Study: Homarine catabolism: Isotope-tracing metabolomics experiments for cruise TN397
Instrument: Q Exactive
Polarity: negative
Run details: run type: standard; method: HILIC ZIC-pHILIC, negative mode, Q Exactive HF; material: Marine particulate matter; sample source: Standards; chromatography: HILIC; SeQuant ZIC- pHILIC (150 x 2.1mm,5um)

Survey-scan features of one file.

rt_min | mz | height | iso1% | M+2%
20.81 | 96.032 | 4.7e4 | - | -
20.83 | 153.066 | 6.3e4 | - | -
20.83 | 158.055 | 4.7e4 | - | -
20.85 | 93.020 | 6.1e4 | - | -
20.85 | 182.047 | 4.8e4 | - | -
20.88 | 137.046 | 1.2e5 | - | -
20.88 | 122.024 | 5.1e4 | - | -
20.88 | 174.042 | 4.3e4 | - | -
20.88 | 256.947 | 4.1e4 | - | -
20.89 | 107.024 | 5.9e5 | - | -
20.89 | 98.024 | 4.8e5 | - | -
20.89 | 132.039 | 5.9e4 | - | -
20.89 | 189.041 | 5.7e4 | - | -
20.89 | 117.928 | 4.9e4 | - | -
20.89 | 255.100 | 4.9e4 | - | -
20.89 | 208.950 | 4.6e4 | - | -
20.89 | 110.037 | 4.3e4 | - | -
20.91 | 96.976 | 5.1e4 | - | -
20.91 | 188.094 | 4.6e4 | - | -
20.91 | 78.918 | 4.1e4 | - | -
20.94 | 61.001 | 2.1e5 | - | -
20.96 | 121.029 | 1.3e5 | - | -
20.97 | 172.976 | 8.8e4 | - | -
20.99 | 95.024 | 5.9e5 | - | -
20.99 | 61.998 | 1.4e5 | - | -
21.00 | 96.032 | 4.8e4 | - | -
21.00 | 214.081 | 4.4e4 | - | -
21.00 | 91.039 | 4.1e4 | - | -
21.02 | 283.265 | 4.1e4 | - | -
21.05 | 117.003 | 4.9e4 | - | -
21.06 | 61.003 | 1.1e5 | - | -
21.10 | 164.057 | 5.2e4 | - | -
21.10 | 249.971 | 5.0e4 | - | -
21.10 | 176.065 | 4.5e4 | - | -
21.10 | 230.068 | 4.4e4 | - | -
21.13 | 94.963 | 7.1e4 | - | -
21.13 | 213.073 | 5.7e4 | - | -
21.14 | 61.010 | 5.1e4 | - | -
21.14 | 207.953 | 5.0e4 | - | -
21.16 | 121.051 | 5.2e5 | - | -
21.16 | 119.024 | 3.5e5 | - | -
21.16 | 133.040 | 2.4e5 | - | -
21.16 | 138.030 | 1.5e5 | - | -
21.16 | 117.020 | 1.1e5 | - | -
21.16 | 122.071 | 7.8e4 | - | -
21.16 | 160.070 | 6.7e4 | - | -
21.16 | 157.012 | 4.8e4 | - | -
21.16 | 126.019 | 4.5e4 | - | -
21.16 | 149.083 | 4.5e4 | - | -
21.16 | 110.037 | 4.2e4 | - | -
21.16 | 242.105 | 4.1e4 | - | -
21.17 | 66.017 | 9.9e4 | - | -
21.17 | 243.100 | 4.9e4 | - | -
21.17 | 241.085 | 4.9e4 | - | -
21.17 | 109.051 | 4.2e4 | - | -
21.19 | 80.024 | 8.1e4 | - | -
21.21 | 61.027 | 8.7e4 | - | -
21.21 | 219.089 | 5.4e4 | - | -
21.21 | 126.066 | 5.1e4 | - | -
21.22 | 99.019 | 4.1e5 | - | -
21.22 | 61.017 | 2.5e5 | - | -
21.22 | 112.051 | 6.6e4 | - | -
21.22 | 108.027 | 5.2e4 | - | -
21.22 | 139.062 | 4.2e4 | - | -
21.25 | 132.983 | 5.4e5 | - | -
21.25 | 131.044 | 4.9e4 | - | -
21.27 | 82.960 | 4.6e4 | - | -
21.28 | 100.998 | 5.6e4 | - | -
21.30 | 74.024 | 4.9e5 | - | -
21.30 | 76.990 | 4.1e5 | - | -
21.30 | 61.001 | 3.0e5 | - | -
21.33 | 160.070 | 4.3e4 | - | -
21.36 | 157.012 | 4.5e4 | - | -
21.36 | 218.105 | 4.1e4 | - | -
21.38 | 222.930 | 4.6e4 | - | -
21.38 | 283.265 | 4.5e4 | - | -
21.39 | 134.055 | 5.9e4 | - | -
21.39 | 139.014 | 5.5e4 | - | -
21.39 | 156.041 | 5.5e4 | - | -
21.39 | 93.000 | 4.9e4 | - | -
21.41 | 132.983 | 5.5e5 | - | -
21.41 | 156.942 | 5.3e4 | - | -
21.41 | 121.003 | 4.6e4 | - | -
21.42 | 119.048 | 4.2e4 | - | -
21.42 | 164.939 | 4.1e4 | - | -
21.44 | 240.089 | 4.6e4 | - | -
21.47 | 61.027 | 8.8e4 | - | -
21.47 | 163.051 | 5.0e4 | - | -
21.49 | 119.044 | 5.1e4 | - | -
21.49 | 91.039 | 4.4e4 | - | -
21.50 | 137.035 | 2.8e5 | - | -
21.50 | 230.068 | 5.2e4 | - | -
21.50 | 241.084 | 4.9e4 | - | -
21.50 | 176.065 | 4.4e4 | - | -
21.50 | 153.041 | 4.4e4 | - | -
21.52 | 61.009 | 9.6e4 | - | -
21.52 | 137.071 | 5.1e4 | - | -
21.53 | 170.047 | 9.0e4 | - | -
21.53 | 144.020 | 6.4e4 | - | -
21.53 | 255.100 | 6.0e4 | - | -
21.53 | 178.073 | 5.5e4 | - | -
21.53 | 239.106 | 5.5e4 | - | -
21.53 | 249.971 | 5.4e4 | - | -
21.53 | 100.998 | 5.1e4 | - | -
21.53 | 226.073 | 5.1e4 | - | -
21.53 | 91.012 | 5.0e4 | - | -
21.53 | 112.003 | 4.8e4 | - | -
21.53 | 88.039 | 4.8e4 | - | -
21.53 | 96.032 | 4.7e4 | - | -
21.53 | 215.094 | 4.5e4 | - | -
21.53 | 124.059 | 4.4e4 | - | -
21.56 | 200.058 | 8.7e4 | - | -
21.56 | 166.952 | 5.3e4 | - | -
21.58 | 124.051 | 5.8e5 | 10 | -
21.58 | 134.071 | 1.6e5 | - | -
21.58 | 119.048 | 5.6e4 | - | -
21.58 | 181.073 | 5.6e4 | - | -
21.58 | 139.062 | 4.9e4 | - | -
21.59 | 116.034 | 8.1e4 | - | -
21.59 | 220.084 | 6.2e4 | - | -
21.59 | 107.060 | 4.8e4 | - | -
21.59 | 102.055 | 4.7e4 | - | -
21.59 | 108.027 | 4.3e4 | - | -
21.61 | 213.089 | 7.5e4 | - | -
21.61 | 153.066 | 6.9e4 | - | -
21.61 | 106.016 | 5.2e4 | - | -
21.61 | 91.039 | 4.6e4 | - | -
21.61 | 207.953 | 4.6e4 | - | -
21.61 | 93.000 | 4.4e4 | - | -
21.66 | 208.950 | 6.1e4 | - | -
21.67 | 283.265 | 4.7e4 | - | -
21.69 | 180.041 | 5.0e4 | - | -
21.69 | 181.073 | 4.4e4 | - | -
21.69 | 121.003 | 4.2e4 | - | -
21.72 | 147.056 | 8.9e4 | - | -
21.72 | 61.009 | 6.9e4 | - | -
21.72 | 227.067 | 6.4e4 | - | -
21.72 | 242.105 | 5.3e4 | - | -
21.72 | 194.057 | 5.0e4 | - | -
21.72 | 174.042 | 4.9e4 | - | -
21.72 | 131.043 | 4.2e4 | - | -
21.73 | 61.017 | 2.7e5 | - | -
21.73 | 139.014 | 4.1e4 | - | -
21.75 | 186.067 | 4.3e4 | - | -
21.75 | 188.094 | 4.2e4 | - | -
21.80 | 77.013 | 4.2e4 | - | -
21.81 | 61.037 | 4.9e4 | - | -
21.83 | 68.024 | 8.3e4 | - | -
21.84 | 93.020 | 8.5e4 | - | -
21.84 | 108.032 | 4.7e4 | - | -
21.84 | 226.073 | 4.6e4 | - | -
21.86 | 61.027 | 4.7e4 | - | -
21.86 | 230.068 | 4.1e4 | - | -
21.87 | 164.057 | 7.0e4 | - | -
21.87 | 123.067 | 5.3e4 | - | -
21.87 | 149.962 | 5.3e4 | - | -
21.89 | 61.009 | 7.5e4 | - | -
21.89 | 157.012 | 6.8e4 | - | -
21.89 | 137.071 | 4.6e4 | - | -
21.89 | 151.070 | 4.1e4 | - | -
21.90 | 118.040 | 5.1e5 | - | -
21.90 | 114.019 | 2.3e5 | - | -
21.90 | 176.065 | 5.1e4 | - | -
21.90 | 219.089 | 4.7e4 | - | -
21.94 | 61.001 | 3.2e5 | - | -
21.94 | 117.020 | 1.1e5 | - | -
21.94 | 210.059 | 9.0e4 | - | -
21.94 | 131.043 | 5.2e4 | - | -
21.94 | 255.101 | 4.4e4 | - | -
21.95 | 61.027 | 8.0e4 | - | -
21.97 | 135.944 | 3.4e5 | - | -
21.97 | 87.008 | 2.9e5 | - | -
21.97 | 82.960 | 7.8e4 | - | -
21.97 | 78.918 | 6.0e4 | - | -
21.97 | 141.001 | 5.4e4 | - | -
21.97 | 88.039 | 4.8e4 | - | -
21.97 | 182.047 | 4.4e4 | - | -
21.98 | 61.115 | 2.6e5 | - | -
21.98 | 109.941 | 7.5e4 | - | -
21.98 | 96.032 | 4.7e4 | - | -
22.00 | 61.017 | 5.1e5 | - | -
22.00 | 83.032 | 4.5e4 | - | -
22.01 | 125.035 | 4.5e5 | - | -
22.01 | 133.040 | 2.3e5 | - | -
22.01 | 121.059 | 9.0e4 | - | -
22.01 | 199.074 | 6.1e4 | - | -
22.01 | 158.055 | 5.4e4 | - | -
22.03 | 208.950 | 4.8e4 | - | -
22.04 | 96.976 | 4.5e4 | - | -
22.04 | 96.027 | 4.2e4 | - | -
22.06 | 121.051 | 5.2e5 | 7 | -
22.06 | 188.057 | 1.4e5 | - | -
22.06 | 199.062 | 9.1e4 | - | -
22.06 | 126.066 | 4.4e4 | - | -
22.07 | 93.000 | 5.1e4 | - | -
22.07 | 102.055 | 4.7e4 | - | -
22.09 | 69.016 | 7.2e4 | - | -
22.09 | 61.027 | 6.4e4 | - | -
22.09 | 109.051 | 4.6e4 | - | -
22.12 | 89.980 | 5.4e4 | - | -
22.12 | 176.065 | 4.9e4 | - | -
22.14 | 119.043 | 5.1e4 | - | -
22.14 | 103.029 | 5.1e4 | - | -
22.15 | 241.084 | 5.7e4 | - | -
22.15 | 149.071 | 4.1e4 | - | -
22.17 | 61.017 | 4.5e5 | - | -
22.17 | 135.056 | 1.8e5 | - | -
22.17 | 191.093 | 1.1e5 | - | -
22.17 | 95.060 | 1.0e5 | - | -
22.17 | 178.073 | 6.7e4 | - | -
22.17 | 131.044 | 5.3e4 | - | -
22.17 | 114.055 | 5.1e4 | - | -
22.17 | 108.027 | 5.0e4 | - | -
22.17 | 246.100 | 4.1e4 | - | -
22.17 | 82.048 | 4.1e4 | - | -
22.18 | 215.074 | 7.4e4 | - | -
22.18 | 107.060 | 4.6e4 | - | -
22.18 | 188.083 | 4.5e4 | - | -
22.20 | 61.017 | 3.6e5 | - | -
22.20 | 106.016 | 4.6e4 | - | -
22.21 | 137.940 | 1.4e5 | - | -
22.21 | 230.068 | 4.5e4 | - | -
22.21 | 256.947 | 4.4e4 | - | -
22.23 | 156.942 | 4.7e4 | - | -
22.24 | 139.014 | 5.0e4 | - | -
22.32 | 61.027 | 7.9e4 | - | -
22.34 | 138.066 | 3.1e5 | - | -
22.34 | 61.036 | 1.1e5 | - | -
22.35 | 124.051 | 5.9e5 | - | -
22.35 | 113.035 | 2.5e5 | - | -
22.35 | 94.040 | 1.1e5 | - | -
22.35 | 112.051 | 8.0e4 | - | -
22.37 | 115.039 | 1.4e5 | - | -
22.37 | 61.037 | 6.1e4 | - | -
22.37 | 214.080 | 6.1e4 | - | -
22.38 | 132.039 | 7.5e4 | - | -
22.38 | 144.020 | 6.2e4 | - | -
22.38 | 145.040 | 4.7e4 | - | -
22.40 | 100.998 | 6.1e4 | - | -
22.40 | 206.068 | 5.2e4 | - | -
22.40 | 249.970 | 4.9e4 | - | -
22.40 | 164.939 | 4.2e4 | - | -
22.42 | 111.055 | 5.2e5 | - | -
22.42 | 157.051 | 5.0e5 | - | -
22.42 | 189.078 | 3.0e5 | - | -
22.42 | 172.062 | 2.4e5 | - | -
22.42 | 108.056 | 2.1e5 | - | -
22.42 | 202.073 | 1.9e5 | - | -
22.42 | 134.071 | 1.8e5 | - | -
22.42 | 108.039 | 1.3e5 | - | -
22.42 | 174.067 | 1.3e5 | - | -
22.42 | 119.035 | 1.1e5 | - | -
22.42 | 243.100 | 5.7e4 | - | -
22.42 | 241.085 | 5.5e4 | - | -
22.42 | 124.059 | 5.4e4 | - | -
22.42 | 77.013 | 4.8e4 | - | -
22.43 | 130.040 | 6.0e5 | 9 | -
22.43 | 118.040 | 5.9e5 | - | -
22.43 | 133.051 | 5.7e5 | 7 | -
22.43 | 89.013 | 3.0e5 | - | -
22.43 | 146.072 | 2.3e5 | - | -
22.43 | 216.089 | 1.3e5 | - | -
22.43 | 115.029 | 1.2e5 | - | -
22.43 | 226.073 | 7.8e4 | - | -
22.43 | 230.068 | 5.5e4 | - | -
22.43 | 122.043 | 4.4e4 | - | -
22.45 | 61.001 | 5.7e5 | - | -
22.45 | 99.019 | 4.8e5 | - | -
22.45 | 116.024 | 3.0e5 | - | -
22.45 | 61.027 | 1.0e5 | - | -
22.46 | 215.094 | 5.3e4 | - | -
22.46 | 149.083 | 4.8e4 | - | -
22.48 | 76.990 | 3.9e5 | - | -
22.49 | 137.071 | 6.3e4 | - | -
22.49 | 182.047 | 4.8e4 | - | -
22.49 | 61.043 | 4.3e4 | - | -
22.54 | 135.055 | 2.1e5 | - | -
22.54 | 135.019 | 1.2e5 | - | -
22.54 | 118.004 | 8.6e4 | - | -
22.54 | 119.048 | 6.4e4 | - | -
22.54 | 122.054 | 4.9e4 | - | -
22.54 | 157.011 | 4.5e4 | - | -
22.54 | 153.041 | 4.4e4 | - | -
22.54 | 223.074 | 4.2e4 | - | -
22.56 | 176.065 | 5.7e4 | - | -
22.56 | 156.942 | 4.6e4 | - | -
22.57 | 149.046 | 3.8e5 | - | -
22.57 | 135.030 | 2.0e5 | - | -
22.57 | 203.094 | 9.1e4 | - | -
22.57 | 168.077 | 7.1e4 | - | -
22.57 | 188.094 | 6.8e4 | - | -
22.57 | 152.082 | 5.5e4 | - | -
22.59 | 160.070 | 5.5e4 | - | -
22.59 | 145.040 | 4.2e4 | - | -
22.60 | 74.024 | 5.3e5 | - | -
22.60 | 89.013 | 3.2e5 | - | -
22.60 | 61.017 | 2.6e5 | - | -
22.60 | 61.011 | 4.5e4 | - | -
22.62 | 117.020 | 1.9e5 | - | -
22.62 | 201.078 | 1.7e5 | - | -
22.62 | 106.048 | 8.5e4 | - | -
22.62 | 219.089 | 7.9e4 | - | -
22.62 | 139.062 | 6.2e4 | - | -
22.62 | 170.056 | 5.4e4 | - | -
22.62 | 218.105 | 4.7e4 | - | -
22.62 | 209.068 | 4.6e4 | - | -
22.65 | 67.029 | 3.1e5 | - | -
22.65 | 68.024 | 7.8e4 | - | -
22.65 | 227.068 | 6.2e4 | - | -
22.65 | 163.051 | 5.7e4 | - | -
22.66 | 97.040 | 5.9e5 | - | -
22.66 | 61.009 | 7.1e4 | - | -
22.68 | 178.073 | 6.5e4 | - | -
22.69 | 109.051 | 4.5e4 | - | -
22.71 | 135.067 | 1.1e5 | - | -
22.71 | 213.073 | 5.9e4 | - | -
22.71 | 143.045 | 4.4e4 | - | -
22.73 | 147.030 | 1.6e5 | - | -
22.73 | 61.004 | 9.1e4 | - | -
22.73 | 218.068 | 6.3e4 | - | -
22.73 | 145.040 | 4.5e4 | - | -
22.74 | 123.019 | 2.3e5 | - | -
22.76 | 119.024 | 3.5e5 | - | -
22.76 | 114.055 | 4.9e4 | - | -
22.76 | 107.060 | 4.7e4 | - | -
22.77 | 61.017 | 3.6e5 | - | -
22.77 | 169.051 | 1.0e5 | - | -
22.77 | 176.065 | 5.1e4 | - | -
22.77 | 142.061 | 4.1e4 | - | -
22.79 | 132.983 | 5.5e5 | - | -
22.79 | 61.036 | 1.2e5 | - | -
22.79 | 255.100 | 5.0e4 | - | -
22.79 | 61.009 | 5.0e4 | - | -
22.80 | 109.023 | 4.5e4 | - | -
22.82 | 61.027 | 1.0e5 | - | -
22.83 | 61.017 | 2.8e5 | - | -
22.83 | 117.928 | 4.3e4 | - | -
22.85 | 104.024 | 1.7e5 | - | -
22.85 | 146.046 | 6.9e4 | - | -
22.87 | 226.073 | 6.3e4 | - | -
22.87 | 170.047 | 6.2e4 | - | -
22.87 | 84.044 | 6.1e4 | - | -
22.88 | 108.039 | 1.1e5 | - | -
22.88 | 142.040 | 1.0e5 | - | -
22.88 | 146.055 | 9.9e4 | - | -
22.88 | 190.062 | 9.7e4 | - | -
22.88 | 61.988 | 6.5e4 | - | -
22.88 | 206.068 | 6.0e4 | - | -
22.88 | 119.048 | 5.8e4 | - | -
22.88 | 123.067 | 5.7e4 | - | -
22.88 | 149.083 | 5.5e4 | - | -
22.88 | 141.001 | 4.9e4 | - | -
22.90 | 124.051 | 5.8e5 | - | -
22.90 | 99.019 | 5.4e5 | - | -
22.90 | 175.062 | 4.5e5 | - | -
22.90 | 187.062 | 2.6e5 | - | -
22.90 | 165.041 | 1.0e5 | - | -
22.90 | 93.028 | 9.6e4 | - | -
22.90 | 96.032 | 6.9e4 | - | -
22.90 | 179.046 | 4.2e4 | - | -
22.91 | 159.031 | 1.2e5 | - | -
22.91 | 230.068 | 4.8e4 | - | -
22.91 | 240.089 | 4.8e4 | - | -
22.91 | 195.052 | 4.2e4 | - | -
22.93 | 137.046 | 1.7e5 | - | -
22.93 | 180.077 | 8.7e4 | - | -
22.93 | 61.009 | 6.8e4 | - | -
22.93 | 188.083 | 4.6e4 | - | -
22.93 | 154.025 | 4.3e4 | - | -
22.94 | 75.008 | 5.2e5 | - | -
22.94 | 119.024 | 4.5e5 | - | -
22.94 | 116.024 | 3.7e5 | - | -
22.94 | 161.046 | 3.5e5 | - | -
22.94 | 173.046 | 3.0e5 | - | -
22.94 | 133.040 | 2.5e5 | - | -
22.94 | 123.019 | 2.5e5 | - | -
22.94 | 158.035 | 1.3e5 | - | -
22.94 | 132.019 | 1.3e5 | - | -
22.94 | 177.041 | 1.1e5 | - | -
22.94 | 185.046 | 9.8e4 | - | -
22.94 | 176.057 | 9.6e4 | - | -
22.94 | 220.084 | 6.6e4 | - | -
22.94 | 164.057 | 6.5e4 | - | -
22.94 | 144.020 | 6.1e4 | - | -
22.94 | 108.027 | 5.8e4 | - | -
22.94 | 170.057 | 5.7e4 | - | -
22.94 | 221.068 | 5.0e4 | - | -
22.94 | 158.055 | 4.9e4 | - | -
22.94 | 258.100 | 4.8e4 | - | -
22.94 | 227.069 | 4.3e4 | - | -
22.94 | 165.066 | 4.3e4 | - | -
22.97 | 174.042 | 6.2e4 | - | -
22.97 | 126.066 | 5.6e4 | - | -
22.99 | 92.013 | 8.8e4 | - | -
23.00 | 61.003 | 1.0e5 | - | -
23.00 | 213.073 | 4.9e4 | - | -
23.00 | 96.976 | 4.8e4 | - | -
23.02 | 79.029 | 1.5e5 | - | -
23.02 | 94.040 | 1.1e5 | - | -
23.02 | 103.029 | 5.8e4 | - | -
